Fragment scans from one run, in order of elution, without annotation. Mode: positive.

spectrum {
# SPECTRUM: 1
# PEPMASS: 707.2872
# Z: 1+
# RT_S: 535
Ion m/z	Height
184.0459	50.9
451.1761	15.4
501.2571	8.9
577.3647	17.3
587.5048	21.4
613.3244	13.3
618.3078	8.7
619.4668	10.0
622.1994	12.5
633.3332	8.7
644.2802	10.9
646.2722	11.6
647.3688	54.7
649.2601	100.0
663.2665	9.4
688.4424	20.7
689.4153	65.6
690.4373	12.8
}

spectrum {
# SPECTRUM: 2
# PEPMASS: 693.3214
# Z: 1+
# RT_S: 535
Ion m/z	Height
163.0154	4.0
184.0740	2.4
392.9905	5.0
393.9928	1.9
423.0014	44.0
424.0047	23.4
441.0100	4.8
442.0136	1.9
633.4281	4.9
693.3201	100.0
}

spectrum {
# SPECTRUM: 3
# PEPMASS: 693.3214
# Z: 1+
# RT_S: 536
Ion m/z	Height
173.1276	6.4
231.1841	4.1
298.7078	4.6
422.9624	86.2
423.9908	50.6
437.0972	6.4
563.3181	4.1
605.2728	4.1
608.7646	8.0
633.3101	30.4
634.4490	4.3
635.4672	16.4
649.2082	7.0
657.3575	4.7
674.8212	7.9
675.7224	50.2
676.3378	100.0
684.9720	54.4
}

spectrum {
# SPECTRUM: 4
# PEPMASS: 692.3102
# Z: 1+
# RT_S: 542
Ion m/z	Height
163.0159	6.6
392.9908	13.1
423.0016	100.0
441.0119	11.0
692.3161	2.3
}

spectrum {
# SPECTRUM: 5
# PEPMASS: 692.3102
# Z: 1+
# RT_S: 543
Ion m/z	Height
422.9463	100.0
675.1635	90.5
}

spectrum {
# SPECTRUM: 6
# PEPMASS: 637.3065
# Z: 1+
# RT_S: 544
Ion m/z	Height
165.0316	14.1
229.0996	3.2
239.0840	2.3
241.0632	7.5
297.1259	12.2
337.0248	6.6
353.1885	100.0
393.0876	16.1
469.1160	4.1
525.1705	27.2
525.2343	19.0
581.2290	54.8
581.2940	69.7
}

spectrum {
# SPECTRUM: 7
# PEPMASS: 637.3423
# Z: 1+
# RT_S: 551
Ion m/z	Height
165.0315	13.5
229.0994	2.7
239.0840	2.4
241.0631	7.5
297.1257	12.3
353.1885	100.0
393.0876	3.6
525.1589	4.8
525.2228	25.0
581.2850	92.8
637.3443	96.1
}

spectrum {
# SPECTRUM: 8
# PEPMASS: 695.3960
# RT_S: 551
Ion m/z	Height
353.1882	6.4
581.2798	19.5
637.3434	100.0
695.3961	41.1
}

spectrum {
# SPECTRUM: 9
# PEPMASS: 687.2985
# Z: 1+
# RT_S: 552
Ion m/z	Height
198.9926	21.2
239.0473	2.7
275.0238	2.0
331.0867	26.2
387.1497	68.7
519.1111	16.4
575.1739	83.0
631.2366	100.0
687.2996	22.2
}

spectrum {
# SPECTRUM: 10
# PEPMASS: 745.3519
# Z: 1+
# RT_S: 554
Ion m/z	Height
313.2967	5.7
353.2501	6.2
449.3840	4.5
615.2952	6.7
660.3092	12.9
683.4718	8.5
684.5255	6.1
685.2611	13.4
686.5959	11.1
687.4225	8.0
689.3359	5.6
701.3626	40.6
702.4871	46.8
708.6910	5.3
710.3696	5.9
727.4294	100.0
728.5545	49.7
736.8422	6.6
}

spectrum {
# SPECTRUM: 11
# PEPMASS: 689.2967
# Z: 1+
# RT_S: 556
Ion m/z	Height
198.9928	8.5
200.9896	16.3
239.0471	3.2
331.0869	5.4
332.0904	4.9
333.0841	21.9
387.1501	12.8
388.1533	16.8
389.1471	57.5
520.1146	4.5
521.1091	13.1
575.1754	6.1
576.1776	22.3
577.1718	76.4
631.2349	3.3
632.2403	29.0
633.2350	100.0
689.2984	22.5
}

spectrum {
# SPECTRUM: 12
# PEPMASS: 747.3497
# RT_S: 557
Ion m/z	Height
385.2575	9.2
491.3678	9.7
547.5213	8.6
591.8940	8.7
631.5127	9.8
632.2919	14.1
651.4123	9.3
687.5186	52.1
688.4272	37.7
689.5193	36.4
703.0635	7.4
703.7949	13.9
711.2763	8.1
718.6561	8.2
729.6102	40.6
730.4521	100.0
738.9959	21.9
739.6917	12.5
}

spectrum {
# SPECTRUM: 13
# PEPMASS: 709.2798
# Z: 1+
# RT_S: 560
Ion m/z	Height
463.1656	1.2
651.3217	21.6
659.2874	0.7
709.2806	100.0
}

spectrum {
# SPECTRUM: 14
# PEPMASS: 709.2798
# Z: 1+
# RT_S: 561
Ion m/z	Height
651.2985	10.8
652.3209	1.0
659.3578	1.4
691.2231	0.5
709.2883	100.0
}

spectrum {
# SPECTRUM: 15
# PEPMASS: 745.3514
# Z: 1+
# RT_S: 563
Ion m/z	Height
364.4157	3.7
383.3125	7.8
418.1154	5.1
419.3862	4.0
473.3929	5.2
503.4600	4.4
628.5316	4.7
655.4326	3.8
656.8704	8.3
659.3990	10.8
671.3771	3.6
685.4429	31.5
686.7048	5.6
688.4268	3.6
701.8228	5.7
727.6456	100.0
728.6616	54.8
736.0693	4.1
}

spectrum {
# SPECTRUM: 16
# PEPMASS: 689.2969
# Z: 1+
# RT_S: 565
Ion m/z	Height
147.1167	2.8
198.9924	9.4
200.9893	25.9
239.0469	4.3
331.0869	5.1
332.0901	5.8
333.0834	30.9
387.1488	9.3
388.1526	13.4
389.1463	73.0
520.1149	4.8
521.1088	19.3
575.1762	3.7
576.1763	17.1
577.1710	91.5
632.2391	18.0
633.2343	100.0
689.2974	19.7
}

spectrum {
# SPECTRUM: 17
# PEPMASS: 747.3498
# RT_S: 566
Ion m/z	Height
547.3128	25.4
624.9897	16.2
662.3777	14.7
663.2366	19.3
665.3825	12.9
671.4550	11.3
687.1638	49.2
688.3959	25.5
689.4059	32.3
694.8878	14.8
703.0861	19.4
711.3198	11.3
712.4503	14.1
728.5528	25.6
729.5166	100.0
730.4308	51.3
738.9694	82.9
739.5735	68.1
}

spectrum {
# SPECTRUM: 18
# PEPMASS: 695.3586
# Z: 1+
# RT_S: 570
Ion m/z	Height
184.0169	100.0
185.1534	12.6
215.1692	10.0
349.2762	9.0
409.1870	14.2
593.6609	14.8
607.4178	13.1
610.4844	14.0
634.4829	12.7
635.4217	46.2
637.3493	68.8
639.4091	16.4
651.5321	21.6
663.4520	15.7
676.4152	13.4
677.4131	52.2
678.3474	14.7
687.0413	11.9
}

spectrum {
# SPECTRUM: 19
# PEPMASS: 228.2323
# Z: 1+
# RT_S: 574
Ion m/z	Height
95.0879	4.0
102.0365	10.9
109.1267	3.8
142.1218	3.3
153.1198	2.0
170.0694	7.5
186.1962	3.2
193.1117	90.1
211.1169	100.0
}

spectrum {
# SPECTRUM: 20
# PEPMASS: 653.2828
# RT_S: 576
Ion m/z	Height
329.0978	8.0
385.1603	3.9
409.0643	6.0
541.1581	33.0
597.2210	100.0
653.2828	81.1
}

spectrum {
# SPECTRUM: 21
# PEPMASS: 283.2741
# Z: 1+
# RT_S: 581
Ion m/z	Height
97.1011	4.8
111.1169	2.7
240.2690	100.0
247.2428	2.1
248.2459	3.1
266.2478	4.5
283.2773	59.9
}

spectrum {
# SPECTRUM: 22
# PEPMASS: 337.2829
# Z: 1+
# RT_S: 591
Ion m/z	Height
123.1141	5.6
137.1146	5.1
169.1982	6.9
179.2139	5.1
207.2451	5.2
249.1892	17.0
259.1151	6.3
262.2305	27.6
263.1519	6.7
275.2597	5.3
277.1731	20.0
279.2235	12.8
291.2798	9.9
295.1910	6.0
301.2368	11.1
302.2777	5.5
319.1980	100.0
320.2667	12.7
}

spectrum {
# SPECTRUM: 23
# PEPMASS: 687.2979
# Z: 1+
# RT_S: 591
Ion m/z	Height
198.9926	19.6
239.0472	2.7
331.0866	23.5
387.1497	66.5
519.1108	14.3
575.1738	78.4
631.2365	100.0
687.2995	23.5
}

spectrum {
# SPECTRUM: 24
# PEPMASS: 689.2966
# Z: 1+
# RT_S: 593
Ion m/z	Height
198.9926	7.6
200.9894	15.9
239.0474	2.5
331.0866	5.4
332.0901	5.0
333.0839	20.7
387.1498	11.6
388.1531	15.3
389.1469	58.5
520.1140	3.5
521.1087	13.7
575.1749	5.9
576.1772	20.3
577.1715	75.8
631.2334	2.9
632.2402	24.9
633.2348	100.0
689.2985	24.0
}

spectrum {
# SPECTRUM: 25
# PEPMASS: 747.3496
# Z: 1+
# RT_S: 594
Ion m/z	Height
687.3129	20.9
688.2958	54.6
689.2923	100.0
739.0656	2.8
}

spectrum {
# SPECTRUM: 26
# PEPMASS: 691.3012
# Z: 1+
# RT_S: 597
Ion m/z	Height
200.9894	27.9
201.9930	6.5
333.0838	19.7
334.0873	17.2
335.0898	5.4
389.1469	42.4
390.1503	58.8
391.1530	20.3
521.1097	6.7
522.1124	13.9
523.1134	6.1
577.1716	21.5
578.1746	81.3
579.1774	46.3
633.2346	13.8
634.2379	100.0
635.2401	73.1
691.3036	20.5
}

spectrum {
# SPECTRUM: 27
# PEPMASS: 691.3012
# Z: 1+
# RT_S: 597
Ion m/z	Height
578.2126	4.5
579.2318	2.1
633.6858	24.8
634.3919	100.0
635.2051	41.4
}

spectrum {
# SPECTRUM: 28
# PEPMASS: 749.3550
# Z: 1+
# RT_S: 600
Ion m/z	Height
687.4052	2.0
689.2886	52.6
690.3372	100.0
691.3319	32.2
731.6328	4.2
740.1365	5.6
}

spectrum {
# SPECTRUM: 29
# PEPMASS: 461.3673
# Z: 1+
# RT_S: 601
Ion m/z	Height
133.0843	2.8
134.0904	3.4
136.1061	3.8
162.1108	19.7
163.0950	4.3
163.1170	64.4
164.1009	4.6
190.1057	3.8
191.1121	7.3
192.0961	3.6
204.0993	6.5
205.1054	100.0
206.1115	93.5
223.1384	60.4
400.3408	5.7
401.3471	20.0
442.3520	2.3
443.3594	3.4
}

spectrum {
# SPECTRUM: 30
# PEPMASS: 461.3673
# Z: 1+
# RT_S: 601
Ion m/z	Height
163.1029	2.4
204.1390	2.4
205.1155	19.6
206.0768	16.0
222.2579	7.6
223.1313	100.0
400.4376	6.5
401.3743	17.4
428.3613	27.6
429.3462	68.3
442.3950	11.1
443.3548	16.4
}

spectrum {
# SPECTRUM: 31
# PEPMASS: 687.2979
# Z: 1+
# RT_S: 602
Ion m/z	Height
198.9926	20.7
239.0474	2.6
331.0867	24.0
387.1498	67.8
519.1113	14.4
575.1740	79.7
631.2368	100.0
687.2997	23.4
}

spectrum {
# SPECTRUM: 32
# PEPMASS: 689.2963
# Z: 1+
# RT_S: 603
Ion m/z	Height
198.9926	5.7
200.9895	18.6
239.0472	2.3
331.0870	4.5
332.0902	3.9
333.0836	20.7
387.1498	8.9
388.1529	13.0
389.1467	58.7
520.1157	4.1
521.1085	14.3
575.1730	4.2
576.1771	16.3
577.1714	78.7
631.2347	2.8
632.2397	19.3
633.2346	100.0
689.2984	23.3
}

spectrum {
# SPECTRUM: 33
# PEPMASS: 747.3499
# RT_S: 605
Ion m/z	Height
385.1617	3.4
400.3871	5.8
615.8228	4.3
618.3796	4.2
662.0763	5.1
662.9993	3.0
673.6268	3.5
684.3236	2.9
687.4158	29.1
688.3491	31.3
689.2516	100.0
690.1610	3.9
701.5020	3.2
703.2690	8.7
728.8925	12.8
729.6656	23.5
730.5873	10.0
739.1865	16.0
}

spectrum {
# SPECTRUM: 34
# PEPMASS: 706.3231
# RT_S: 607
Ion m/z	Height
419.3848	3.6
590.5171	3.6
621.2252	8.2
643.1475	3.2
646.0131	5.5
646.9506	8.2
648.4451	5.5
649.3973	2.4
661.2808	2.2
662.3116	3.2
663.2241	3.7
670.3099	2.7
671.3679	3.7
676.2643	3.4
688.6027	14.1
689.4290	100.0
690.2175	2.3
697.3527	4.0
}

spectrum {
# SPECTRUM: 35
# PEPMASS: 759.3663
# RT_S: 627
Ion m/z	Height
120.9663	5.5
219.1750	18.8
374.2068	9.0
375.2145	5.3
386.2746	4.2
387.1484	12.9
408.2618	5.9
505.2371	4.5
506.2368	8.5
561.1570	5.4
579.2043	8.5
589.1834	8.0
617.2202	10.9
645.2508	63.3
646.2542	7.8
701.3140	100.0
702.3176	14.3
759.3647	15.3
}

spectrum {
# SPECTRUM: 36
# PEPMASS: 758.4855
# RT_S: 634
Ion m/z	Height
281.1381	6.6
374.2463	19.7
429.3298	7.9
439.2876	7.5
503.1378	11.1
505.3204	86.5
575.4104	5.0
672.4261	6.3
698.7090	40.7
699.9482	100.0
701.1971	56.7
702.6370	24.5
714.5965	6.8
722.6962	5.5
723.6008	5.4
729.1119	5.4
740.5549	16.4
741.6118	17.9
}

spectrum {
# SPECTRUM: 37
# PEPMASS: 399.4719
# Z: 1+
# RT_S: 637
Ion m/z	Height
93.0875	9.3
115.0723	19.9
126.8504	8.1
146.0932	11.4
178.8767	8.4
183.0635	11.4
193.0835	13.1
199.0734	63.6
207.1006	10.7
207.1695	8.1
213.0552	100.0
267.1219	25.9
296.2971	20.4
300.8342	9.7
307.6734	9.3
333.7727	13.4
353.3215	16.1
376.4568	13.4
}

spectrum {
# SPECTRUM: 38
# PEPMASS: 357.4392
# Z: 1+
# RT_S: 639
Ion m/z	Height
149.1769	8.8
167.2083	8.7
181.1607	9.3
196.9825	13.5
199.1194	19.3
211.2221	13.5
227.0912	12.4
239.2411	11.9
243.0438	10.2
251.0745	12.0
265.2375	9.7
269.1843	27.9
283.1105	29.2
297.1859	34.2
321.2622	11.3
327.3110	11.5
338.2447	9.7
339.2076	100.0
}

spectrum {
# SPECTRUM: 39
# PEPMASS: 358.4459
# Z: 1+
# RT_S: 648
Ion m/z	Height
116.0530	29.2
130.1228	100.0
269.2487	52.4
}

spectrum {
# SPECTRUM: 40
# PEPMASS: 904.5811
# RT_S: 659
Ion m/z	Height
309.1832	2.8
341.2314	4.6
385.2889	4.5
635.3374	4.7
799.9055	2.4
800.5914	5.0
819.7435	2.6
843.6873	3.2
844.7360	2.1
856.5617	7.0
887.6387	100.0
888.3826	2.9
}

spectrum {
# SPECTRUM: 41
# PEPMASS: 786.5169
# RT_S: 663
Ion m/z	Height
311.2979	5.0
350.1097	2.7
466.3345	2.6
467.1867	4.4
468.2202	7.9
568.4507	6.6
635.0698	2.5
701.2693	13.5
702.1866	4.2
704.7455	3.0
726.6293	7.9
727.5384	6.6
728.4073	8.9
741.3943	2.8
742.4033	3.5
768.4124	9.5
769.6097	19.4
786.5204	100.0
}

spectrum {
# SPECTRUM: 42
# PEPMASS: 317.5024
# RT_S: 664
Ion m/z	Height
112.1183	53.3
127.1654	100.0
150.1082	16.6
233.1698	15.6
253.1330	13.7
259.1025	13.8
273.2043	18.8
277.7138	25.9
299.1530	69.0
314.8812	20.0
}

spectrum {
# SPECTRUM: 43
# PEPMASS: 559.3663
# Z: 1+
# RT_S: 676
Ion m/z	Height
211.1386	9.2
259.2205	8.9
293.2359	10.0
357.2144	11.3
383.1771	7.3
405.4076	8.4
415.0550	10.3
474.0354	8.1
483.5769	10.4
499.1885	7.4
501.3209	22.1
503.3404	24.3
515.3712	8.1
523.0784	19.2
524.2718	7.7
527.4533	8.8
541.4838	100.0
542.4758	43.9
}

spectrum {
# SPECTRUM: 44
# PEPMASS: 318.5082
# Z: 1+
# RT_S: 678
Ion m/z	Height
97.1245	21.8
99.1246	17.0
106.0968	55.4
169.0644	18.6
220.2387	19.3
297.8183	23.4
300.2945	45.3
300.9891	100.0
}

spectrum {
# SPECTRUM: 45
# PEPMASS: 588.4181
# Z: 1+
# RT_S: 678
Ion m/z	Height
237.2915	13.3
270.1160	13.6
385.2131	14.4
441.4160	14.2
499.2830	13.1
501.4034	54.2
503.3039	36.5
511.4650	15.8
527.7017	21.2
528.5240	15.5
529.1731	13.0
530.0508	19.4
531.1761	12.0
552.4186	16.1
553.3597	16.4
570.0322	59.7
571.3690	100.0
579.4877	11.4
}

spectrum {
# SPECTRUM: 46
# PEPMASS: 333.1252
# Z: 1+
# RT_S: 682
Ion m/z	Height
277.0629	100.0
333.1257	85.8
}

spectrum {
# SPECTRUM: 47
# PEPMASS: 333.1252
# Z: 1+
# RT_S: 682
Ion m/z	Height
277.0573	100.0
315.1508	3.7
316.2103	2.9
}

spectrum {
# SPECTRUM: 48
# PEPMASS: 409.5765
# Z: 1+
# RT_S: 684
Ion m/z	Height
108.1071	6.7
109.1174	100.0
348.6593	4.9
376.7459	44.9
378.2101	6.6
391.4466	12.1
}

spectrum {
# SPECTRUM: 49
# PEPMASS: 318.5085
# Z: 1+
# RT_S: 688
Ion m/z	Height
75.9619	11.2
99.1069	18.7
155.0461	10.6
169.2090	12.9
182.9033	35.9
198.8543	15.3
231.1806	20.6
233.0953	12.8
243.0802	10.8
300.3357	40.6
301.2484	100.0
303.1255	13.1
}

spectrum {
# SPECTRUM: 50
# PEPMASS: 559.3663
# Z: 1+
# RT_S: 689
Ion m/z	Height
313.1650	3.5
353.0880	2.8
385.3018	3.3
405.3695	2.8
427.3461	4.1
429.2654	3.9
459.3460	3.3
471.3341	3.4
482.7588	2.9
498.9609	10.9
500.5988	2.8
501.4135	7.3
503.2676	100.0
504.3180	8.2
523.2947	7.6
540.7194	7.5
541.4486	23.0
542.4601	8.7
}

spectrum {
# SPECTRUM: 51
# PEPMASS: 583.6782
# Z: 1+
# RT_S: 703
Ion m/z	Height
219.2601	48.2
451.3894	10.5
453.2030	21.6
455.1215	12.3
493.4326	13.1
495.3592	8.8
498.0501	20.4
499.2480	7.5
523.2218	38.3
524.4883	41.9
525.5223	100.0
527.1680	9.1
537.3630	11.0
539.0806	14.8
547.3961	23.1
548.2844	10.4
565.4222	37.0
566.4921	30.6
}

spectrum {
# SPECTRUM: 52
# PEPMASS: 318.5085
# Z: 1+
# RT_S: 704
Ion m/z	Height
127.1460	69.4
136.1184	11.6
141.1817	9.4
169.1737	30.0
181.1854	15.3
183.1817	12.7
203.2248	24.3
208.9180	10.2
210.1765	10.1
232.7946	17.6
259.7493	7.1
272.9361	31.9
283.2913	7.6
299.8399	35.1
301.1158	100.0
309.3416	8.5
}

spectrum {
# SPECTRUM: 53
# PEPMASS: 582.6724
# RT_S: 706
Ion m/z	Height
367.3762	9.1
439.1207	7.8
480.3853	9.5
494.5945	9.5
497.1255	26.2
497.9635	12.8
519.1234	9.3
521.0870	10.8
522.1146	20.6
523.2885	33.0
524.4250	56.3
525.2834	24.6
526.2067	18.6
538.6226	12.3
546.3602	12.2
547.2916	25.5
564.3077	58.4
565.3431	100.0
}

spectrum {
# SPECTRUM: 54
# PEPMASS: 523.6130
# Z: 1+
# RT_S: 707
Ion m/z	Height
133.0844	5.1
134.0906	4.7
162.1110	5.1
163.0951	3.9
163.1172	47.0
164.1016	4.2
164.1234	58.8
191.1122	5.6
192.0963	5.0
192.1185	4.5
204.0995	10.0
205.1057	78.1
206.1117	100.0
207.1178	19.2
223.1387	24.2
224.1449	53.5
504.5971	4.2
505.6048	7.1
}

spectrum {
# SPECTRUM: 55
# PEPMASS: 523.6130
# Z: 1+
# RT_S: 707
Ion m/z	Height
163.1317	3.0
164.1202	3.9
204.1899	2.6
205.1694	15.0
206.1523	18.4
207.1422	3.9
223.1780	19.5
224.1820	40.2
462.7047	13.5
490.6986	29.3
491.5906	100.0
492.2146	3.3
504.6741	17.3
505.6642	23.0
}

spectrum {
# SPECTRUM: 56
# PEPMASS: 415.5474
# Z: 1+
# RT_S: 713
Ion m/z	Height
115.0674	100.0
}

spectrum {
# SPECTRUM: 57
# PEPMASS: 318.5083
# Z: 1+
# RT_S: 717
Ion m/z	Height
95.1082	65.2
109.1336	18.5
111.1257	83.1
125.0484	12.6
157.0997	65.2
169.2193	17.2
183.0088	8.3
191.2094	19.5
243.1971	16.9
255.2407	15.4
260.0509	13.8
261.2448	10.2
263.0422	17.8
266.1739	10.9
275.2985	8.1
283.2413	18.0
301.2417	100.0
309.7654	9.0
}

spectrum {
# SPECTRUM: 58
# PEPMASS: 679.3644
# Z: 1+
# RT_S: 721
Ion m/z	Height
379.1375	4.8
505.5493	5.2
533.4235	5.8
579.4623	4.7
581.1107	4.7
591.5082	8.1
594.4203	19.8
619.0007	23.2
619.8054	4.5
621.0895	13.7
621.9603	4.7
634.7385	5.6
635.5252	6.3
643.1340	7.7
647.5549	4.4
661.4239	85.8
662.4826	100.0
670.6384	4.9
}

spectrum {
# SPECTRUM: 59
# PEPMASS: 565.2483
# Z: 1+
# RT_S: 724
Ion m/z	Height
215.1322	4.4
241.1613	5.4
271.1454	11.2
279.0473	6.0
335.1353	19.2
453.0783	7.0
509.1544	100.0
547.3557	2.6
}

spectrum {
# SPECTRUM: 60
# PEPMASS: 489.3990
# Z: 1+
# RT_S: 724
Ion m/z	Height
133.0844	2.8
134.0907	3.8
136.1063	4.4
162.1110	20.2
163.0954	4.9
163.1172	62.9
164.1012	4.6
190.1059	3.1
191.1122	7.4
192.0963	3.8
204.0995	6.5
205.1057	100.0
206.1117	93.3
223.1386	60.8
428.3724	5.0
429.3786	17.9
470.3824	2.8
471.3922	3.6
}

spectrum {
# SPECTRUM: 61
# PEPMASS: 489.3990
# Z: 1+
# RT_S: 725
Ion m/z	Height
163.1387	3.7
204.1461	3.4
205.1412	25.4
206.1292	20.5
222.1880	8.8
223.1493	100.0
428.4475	9.6
429.4234	20.7
456.4324	33.0
457.3799	77.1
458.0179	2.0
470.4735	15.3
471.4521	18.9
}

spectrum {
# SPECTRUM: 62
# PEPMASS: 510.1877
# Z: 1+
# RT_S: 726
Ion m/z	Height
223.0524	22.0
224.0557	17.8
237.0799	100.0
238.0804	33.6
239.0764	80.6
241.0661	2.1
279.1153	2.6
280.1181	5.8
313.0965	3.2
397.0628	2.4
398.0623	3.1
453.1203	2.2
454.1277	19.4
510.1898	23.0
}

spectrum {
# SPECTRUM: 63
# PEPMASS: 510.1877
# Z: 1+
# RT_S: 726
Ion m/z	Height
237.0342	13.7
238.0826	4.4
239.0608	13.3
453.1088	2.7
454.0915	12.5
460.2802	5.6
461.1123	100.0
}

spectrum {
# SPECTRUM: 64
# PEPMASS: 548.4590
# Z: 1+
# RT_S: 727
Ion m/z	Height
249.2032	8.4
463.1415	19.4
471.3786	21.0
474.5491	7.5
476.4353	7.7
485.2708	7.2
488.2908	28.2
489.4553	43.1
490.4503	29.8
491.5877	9.6
504.6822	9.0
505.6765	7.6
512.3701	13.0
513.2715	27.4
529.5777	17.0
530.4680	45.3
531.3237	100.0
539.9965	14.7
}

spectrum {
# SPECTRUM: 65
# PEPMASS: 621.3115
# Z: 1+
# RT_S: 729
Ion m/z	Height
215.1187	4.4
241.1787	8.4
243.2248	2.1
271.1893	13.9
279.0903	5.4
335.1223	17.2
433.1142	5.0
453.0948	3.6
509.1456	33.3
565.2047	100.0
565.9247	2.3
621.3182	54.5
}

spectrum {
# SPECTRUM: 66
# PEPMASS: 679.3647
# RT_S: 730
Ion m/z	Height
367.3299	11.6
381.2044	9.1
397.3876	8.0
514.4122	9.3
535.2462	9.7
574.3759	7.9
579.1210	10.0
594.3613	11.4
598.6315	9.1
619.3039	22.8
620.3055	11.8
621.4044	17.4
635.3157	13.6
643.3337	11.1
647.3724	10.7
661.5106	91.1
662.5534	100.0
667.5263	12.9
}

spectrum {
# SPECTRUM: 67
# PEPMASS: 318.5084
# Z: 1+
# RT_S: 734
Ion m/z	Height
111.1423	69.1
113.0983	10.7
115.1545	20.1
155.1993	7.3
157.0468	79.0
165.2095	9.4
169.1540	20.6
191.2357	23.8
232.9815	19.3
243.1167	33.9
244.1753	9.9
256.1192	8.3
258.0681	21.0
259.0569	20.7
274.2947	20.4
275.9941	11.5
290.3401	10.2
301.2118	100.0
}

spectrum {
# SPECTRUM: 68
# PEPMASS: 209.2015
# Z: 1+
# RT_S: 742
Ion m/z	Height
100.0588	8.9
113.0418	5.8
121.0986	8.4
139.0882	25.5
149.1070	37.4
151.1363	9.1
152.1524	19.8
153.1852	10.6
163.1661	10.0
166.2057	3.6
167.0952	46.8
173.1228	3.1
177.0981	3.8
181.1765	7.1
191.0923	100.0
192.2019	9.6
206.2247	2.4
}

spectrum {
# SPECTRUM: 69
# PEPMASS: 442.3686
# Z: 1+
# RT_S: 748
Ion m/z	Height
122.0493	48.7
123.0886	16.4
141.0308	18.0
311.0710	16.4
312.2819	18.1
313.2230	64.1
357.0927	77.1
358.1261	19.8
369.2829	71.1
381.6745	14.9
382.2892	49.9
383.1376	39.9
384.2008	29.5
385.2491	27.5
399.2175	23.0
407.1639	15.1
424.3610	81.2
425.2598	100.0
}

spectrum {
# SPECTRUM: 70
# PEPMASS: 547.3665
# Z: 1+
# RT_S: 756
Ion m/z	Height
237.2798	6.8
285.2446	6.2
329.2092	7.3
341.2655	5.5
407.0188	5.4
415.1789	6.2
417.2687	9.6
459.3167	6.9
461.7642	6.2
487.2245	19.7
488.3016	5.6
489.1870	14.6
489.8407	6.9
503.1459	8.8
511.0348	9.8
512.1562	6.1
529.3027	100.0
530.4622	86.5
}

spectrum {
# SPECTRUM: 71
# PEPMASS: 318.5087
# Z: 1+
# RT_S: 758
Ion m/z	Height
95.0938	36.4
99.0290	24.5
101.0649	10.0
109.1333	6.3
127.1525	17.4
140.9657	10.3
157.0593	41.3
169.0610	20.4
187.1432	9.5
237.1992	9.0
243.1104	13.4
258.1031	9.4
259.0682	6.9
263.1569	17.3
276.0139	6.4
283.0443	18.4
300.3608	29.7
301.1360	100.0
}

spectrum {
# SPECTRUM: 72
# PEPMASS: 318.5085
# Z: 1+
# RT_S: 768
Ion m/z	Height
95.1122	15.6
99.1192	12.1
101.0240	4.9
113.0834	5.1
115.0691	5.2
141.0662	7.4
143.1492	5.0
157.1581	36.6
159.1940	4.0
169.0661	8.9
203.1340	4.1
243.2196	8.2
258.1829	8.8
259.1421	5.1
260.9166	6.0
262.9377	6.2
283.0276	7.0
301.1872	100.0
}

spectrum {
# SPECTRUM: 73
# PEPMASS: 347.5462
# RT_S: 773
Ion m/z	Height
235.2138	7.1
263.1901	2.5
265.2949	2.5
285.0834	2.6
287.1570	8.4
288.1911	3.9
289.1666	5.0
291.0945	100.0
292.1299	15.7
301.2741	2.9
305.1832	3.3
311.3744	3.6
312.1535	2.2
329.1866	23.7
330.2047	15.8
331.2269	6.2
}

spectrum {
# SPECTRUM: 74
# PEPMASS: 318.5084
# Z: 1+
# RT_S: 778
Ion m/z	Height
95.1028	13.6
109.1278	4.0
127.1710	12.5
157.0971	38.7
165.1465	5.0
169.1888	12.1
187.1785	4.1
191.1339	6.4
213.0386	4.5
229.1582	3.9
245.1508	4.0
260.2656	4.9
263.1393	14.6
273.2871	6.8
283.2596	5.6
300.1753	15.2
301.1668	100.0
301.9267	4.3
}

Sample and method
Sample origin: Homo sapiens
Mass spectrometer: LTQ Velos ETD
This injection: material: cerebrospinal fluid; clinical group: reference population (no known metabolic disease); method: lipidomics LC-MS/MS positive mode
Data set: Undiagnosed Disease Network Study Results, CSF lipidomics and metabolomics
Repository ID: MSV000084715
